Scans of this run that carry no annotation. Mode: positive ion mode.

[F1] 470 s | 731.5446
184.0732: 100; 377.2647: 59; 378.2660: 18; 185.0766: 5

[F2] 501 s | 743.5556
184.0722: 100; 601.5172: 46; 306.2848: 13; 602.5227: 13; 265.2506: 10
104.1047: 9; 480.3020: 9; 605.5414: 8; 184.0221: 8; 93.0696: 7
133.1033: 7; 120.9679: 7; 263.2364: 6; 198.9953: 6; 245.2245: 6
312.9061: 6; 743.5649: 6; 189.0081: 6

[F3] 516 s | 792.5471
184.0732: 100; 649.5180: 21; 651.5288: 17; 650.5244: 15; 185.0775: 14
605.5467: 14; 339.2897: 8; 95.0826: 5; 652.5352: 5; 137.1322: 5
606.5272: 4; 337.2712: 4; 350.2567: 4; 265.2598: 4; 354.2802: 4
144.0918: 4; 133.0634: 3; 201.1168: 3

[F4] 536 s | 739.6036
381.2982: 100; 184.0752: 62; 382.2964: 23; 381.2580: 15; 601.5204: 14
185.0775: 10; 203.1796: 8; 383.2984: 7; 186.0758: 5; 602.5201: 5
600.5028: 4; 597.4663: 4

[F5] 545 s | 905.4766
305.9796: 100; 283.9942: 29; 627.5405: 19; 905.4821: 13; 268.0014: 13
306.9799: 12; 628.5415: 10; 184.0716: 10; 629.5659: 7; 104.1014: 7
395.1399: 7; 285.2211: 6; 269.0039: 6; 283.0245: 6; 469.2335: 6
306.3028: 6; 209.9202: 6; 284.9987: 5

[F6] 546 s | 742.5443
184.0731: 100; 184.0498: 16; 306.2738: 13; 601.5055: 9; 602.5144: 9
185.0641: 8; 602.5526: 8; 107.0837: 6; 599.4958: 5; 118.0835: 5

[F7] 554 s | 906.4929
305.9800: 100; 284.0013: 15; 306.9856: 15; 904.4771: 14; 104.1086: 14
268.0011: 13; 184.0729: 12; 283.0176: 11; 627.5286: 7; 628.5400: 7
257.9565: 6; 305.9265: 6; 289.9735: 5; 322.0124: 5; 341.3033: 5
190.1604: 4; 269.0172: 4; 360.0826: 4

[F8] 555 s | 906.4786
305.9799: 100; 904.4838: 21; 306.9902: 15; 184.0723: 13; 627.5261: 9
906.4673: 8; 283.0217: 7; 628.5223: 7; 283.9939: 7; 603.2493: 7
268.0074: 6; 307.9898: 5; 632.2490: 5; 340.1837: 5; 615.2862: 4
269.0104: 4; 307.0353: 4; 602.2509: 4

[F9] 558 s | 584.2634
299.1397: 100; 286.1289: 54; 300.1426: 16; 287.1363: 9; 270.1027: 7
269.1049: 6; 271.1432: 6; 271.1090: 5; 213.1071: 4; 210.0862: 4
211.0790: 3; 223.0988: 3; 281.1128: 3; 253.1182: 3; 278.0923: 3

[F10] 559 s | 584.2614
299.1378: 100; 286.1311: 31; 300.1414: 24; 227.1181: 10; 287.1401: 8
584.2626: 6; 269.1085: 5; 213.0989: 4; 271.1000: 4; 285.1164: 3

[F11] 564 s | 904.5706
305.9802: 100; 284.0017: 53; 268.0030: 24; 269.0095: 17; 306.9756: 16
284.9987: 15; 627.5239: 14; 265.9784: 12; 603.5304: 11; 603.5847: 9
303.9875: 9; 599.4925: 9; 604.5344: 9; 184.0596: 8; 563.2512: 7
107.0734: 7; 634.2476: 7; 289.9350: 7

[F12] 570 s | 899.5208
283.9980: 100; 268.0061: 53; 562.2599: 36; 184.0719: 23; 305.9771: 23
284.9990: 17; 599.4955: 15; 104.1066: 14; 578.2428: 12; 864.4848: 12
426.2737: 11; 600.5145: 9; 627.5314: 8; 506.2451: 8; 563.2705: 7
281.9995: 7; 281.9560: 7; 303.9878: 7

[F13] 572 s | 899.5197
283.9980: 100; 268.0029: 48; 562.2552: 35; 184.0730: 19; 599.4953: 16
563.2599: 13; 401.1416: 12; 864.4958: 12; 525.2472: 10; 104.1017: 9
286.0001: 9; 600.5074: 9; 313.2702: 9; 269.0021: 8; 282.0044: 8
578.2441: 8; 564.2322: 8; 477.3307: 7

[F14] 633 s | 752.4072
709.3820: 100; 710.3866: 45; 711.3843: 41; 184.0731: 30; 712.3809: 28
711.3201: 18; 146.9824: 10; 386.2787: 9; 149.0070: 7; 364.2630: 7
183.0504: 6; 381.0175: 6; 222.2266: 6; 285.9900: 6; 341.3119: 6
279.2732: 6; 387.2670: 6; 626.5042: 6

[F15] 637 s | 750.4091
709.3807: 100; 711.3821: 51; 710.3864: 47; 385.2722: 11; 712.3746: 9
693.3320: 6; 710.3190: 6; 713.3879: 5; 386.2771: 5; 387.2774: 4
621.4858: 4; 711.2852: 4; 227.0808: 4; 145.1027: 4; 189.1265: 3
119.0808: 3; 627.5459: 3; 137.0495: 3

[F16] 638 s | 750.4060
709.3779: 100; 711.3780: 69; 710.3841: 55; 712.3804: 16; 184.0701: 13
709.2959: 11; 390.2873: 7; 385.2627: 7; 710.2591: 6; 146.9855: 5
624.5210: 5; 264.2661: 4; 92.0542: 4; 254.2854: 4; 369.3351: 4
306.2720: 4; 713.3624: 4; 111.0766: 3

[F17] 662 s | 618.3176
540.0032: 100; 315.0599: 65; 558.0209: 61; 333.0656: 50; 393.9674: 43
415.9702: 39; 475.9996: 37; 521.2219: 36; 522.2264: 32; 394.0063: 28
615.5858: 27; 558.5242: 23; 331.9556: 21; 250.2577: 20; 274.9271: 19
287.9415: 19; 523.2130: 19; 102.0330: 18

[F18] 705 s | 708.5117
551.3295: 100; 607.3904: 85; 495.2657: 71; 663.4516: 58; 552.3291: 40
608.3941: 39; 664.4592: 29; 496.2649: 22; 551.2670: 9; 439.2142: 9
553.3229: 8; 609.4007: 7; 665.4643: 6; 497.2728: 5; 495.1960: 5
608.3223: 5; 184.0705: 4; 383.1343: 4

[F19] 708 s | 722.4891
685.4349: 100; 551.3265: 17; 663.4584: 16; 607.3872: 12; 495.2817: 11
608.3850: 11; 664.4493: 7; 552.3163: 5; 585.5181: 4; 148.9972: 4
686.4205: 4; 164.9267: 4; 686.4578: 4

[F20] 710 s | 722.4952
685.4396: 100; 551.3304: 18; 495.2647: 13; 607.3900: 12; 663.4562: 10
496.2643: 6; 337.2726: 6; 685.3290: 6; 499.2396: 5; 719.4557: 5
608.4027: 5; 443.2529: 5

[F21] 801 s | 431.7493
184.0740: 100; 125.0003: 27; 163.0140: 19; 189.0064: 18; 86.0944: 15
419.2555: 12; 181.0222: 11; 201.0049: 11; 186.9845: 10; 208.0118: 9
239.0296: 9; 167.0023: 9; 205.0098: 8; 174.9849: 8; 320.7913: 8
203.0244: 8; 261.0436: 8; 185.0064: 7

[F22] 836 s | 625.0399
622.0301: 100; 623.0319: 26; 540.0071: 15; 477.9918: 5; 558.0172: 5
415.9713: 4; 393.9706: 4; 475.9961: 4; 455.9854: 4; 541.0080: 3

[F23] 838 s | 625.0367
622.0314: 100; 623.0347: 28; 540.0062: 14; 477.9900: 5; 558.0190: 3

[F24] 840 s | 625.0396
622.0293: 100; 623.0327: 25; 540.0072: 15; 477.9885: 6; 558.0179: 5
393.9669: 4; 455.9877: 3; 541.0068: 3

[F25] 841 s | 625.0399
622.0281: 100; 623.0301: 25; 540.0051: 14; 477.9879: 5; 558.0163: 5
475.9926: 3

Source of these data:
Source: Mus musculus
Instrument: maXis
Extract: methanol-water (7:3)
Health: healthy
Material: esophagus
Background: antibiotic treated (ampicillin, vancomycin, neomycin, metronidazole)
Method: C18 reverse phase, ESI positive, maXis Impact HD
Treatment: gavage of Taurocholic acid
Dataset: Antibiotic Mice All Tissue
